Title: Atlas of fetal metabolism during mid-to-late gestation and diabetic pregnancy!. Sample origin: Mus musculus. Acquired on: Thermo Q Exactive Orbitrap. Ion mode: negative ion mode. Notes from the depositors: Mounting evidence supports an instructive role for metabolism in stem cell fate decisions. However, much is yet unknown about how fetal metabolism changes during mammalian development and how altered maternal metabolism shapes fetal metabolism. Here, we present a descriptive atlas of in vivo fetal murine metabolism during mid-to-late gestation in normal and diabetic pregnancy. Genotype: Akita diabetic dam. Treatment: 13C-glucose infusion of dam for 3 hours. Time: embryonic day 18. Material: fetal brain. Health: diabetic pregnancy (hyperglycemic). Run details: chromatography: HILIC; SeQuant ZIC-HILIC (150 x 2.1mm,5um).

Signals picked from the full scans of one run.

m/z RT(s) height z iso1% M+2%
569.6997 1136 2.1e4 - - -
608.6880 1136 2.0e4 - - -
118.9703 1136 2.0e4 - - -
160.9201 1136 1.9e4 - - -
550.7228 1136 1.6e4 - - -
820.5573 1136 1.5e4 - - -
182.9875 1140 1.2e5 - - -
116.9751 1140 8.7e4 - - -
160.9249 1140 8.4e4 - - -
636.6847 1140 5.3e4 - - -
198.9328 1140 4.8e4 - - -
182.9956 1140 4.5e4 - - -
176.9376 1140 4.3e4 - - -
154.9340 1140 3.8e4 - - -
696.6214 1140 3.7e4 - - -
660.6645 1140 3.3e4 - - -
114.9788 1140 2.8e4 - - -
517.7176 1140 2.4e4 - - -
94.9688 1140 2.4e4 - - -
96.0093 1140 2.1e4 - - -
179.9282 1140 2.1e4 - - -
796.5785 1140 2.1e4 - - -
118.9908 1140 2.0e4 - - -
627.6653 1140 2.0e4 - - -
238.8841 1140 1.9e4 - - -
586.6738 1140 1.8e4 - - -
600.7015 1140 1.6e4 - - -
600.7261 1140 1.5e4 - - -
116.9923 1144 2.1e5 - - -
116.9252 1144 1.8e5 - - -
182.9351 1144 1.0e5 - - -
202.9168 1144 7.2e4 - - -
72.9852 1144 7.0e4 - - -
72.9522 1144 5.7e4 - - -
514.6817 1144 4.0e4 - - -
185.0282 1144 3.2e4 - - -
198.8318 1144 3.0e4 - - -
236.9590 1144 2.6e4 - - -
567.6960 1144 2.2e4 - - -
736.6400 1144 1.4e4 - - -
116.9455 1147 1.3e5 - - -
182.8985 1147 1.2e5 - - -
183.0305 1147 1.0e5 - - -
566.6967 1147 2.3e4 - - -
716.6316 1151 1.6e4 - - -
182.9548 1154 9.9e4 - - -
702.6279 1154 1.8e4 - - -
306.0758 1157 1.3e4 - - -
583.6916 1161 1.7e4 - - -
178.9021 1161 1.5e4 - - -
489.7543 1161 1.4e4 - - -
730.6098 1161 1.3e4 - - -
182.8964 1164 9.3e4 - - -
622.6819 1164 1.3e4 - - -
182.9464 1168 2.9e4 - - -
508.7147 1171 1.3e4 - - -
272.8370 1171 1.2e4 - - -
370.8040 1175 2.0e4 - - -
184.9684 1178 2.3e4 - - -
117.9533 1178 1.8e4 - - -
470.7604 1178 1.7e4 - - -
118.0076 1178 1.5e4 - - -
182.9383 1182 6.7e4 - - -
161.9434 1182 1.7e4 - - -
492.7417 1182 1.7e4 - - -
270.8481 1182 1.5e4 - - -
403.9217 1182 1.4e4 - - -
380.8216 1185 1.7e4 - - -
336.8079 1185 1.6e4 - - -
266.8921 1185 1.6e4 - - -
294.8507 1185 1.5e4 - - -
392.7735 1185 1.3e4 - - -
254.8622 1189 4.4e4 - - -
298.8757 1189 3.1e4 - - -
376.7992 1189 2.7e4 - - -
184.9513 1189 2.6e4 - - -
324.8553 1189 1.4e4 - - -
192.9148 1189 1.4e4 - - -
496.7549 1189 1.3e4 - - -
508.7629 1189 1.3e4 - - -
364.8476 1189 1.2e4 - - -
183.0302 1192 9.0e4 - - -
210.9252 1192 5.8e4 - - -
184.8946 1192 3.5e4 - - -
360.8248 1192 2.4e4 - - -
320.8333 1192 2.2e4 - - -
278.8770 1192 2.0e4 - - -
386.8254 1192 1.7e4 - - -
442.7688 1192 1.3e4 - - -
354.8299 1192 1.3e4 - - -
326.8507 1196 8.0e4 - - -
270.8925 1196 6.0e4 - - -
366.8431 1196 2.9e4 - - -
222.9099 1196 1.8e4 - - -
352.8405 1196 1.7e4 - - -
408.8069 1196 1.6e4 - - -
328.8486 1196 1.4e4 - - -
256.8628 1196 1.3e4 - - -
344.8512 1199 2.3e4 - - -
250.9181 1199 2.3e4 - - -
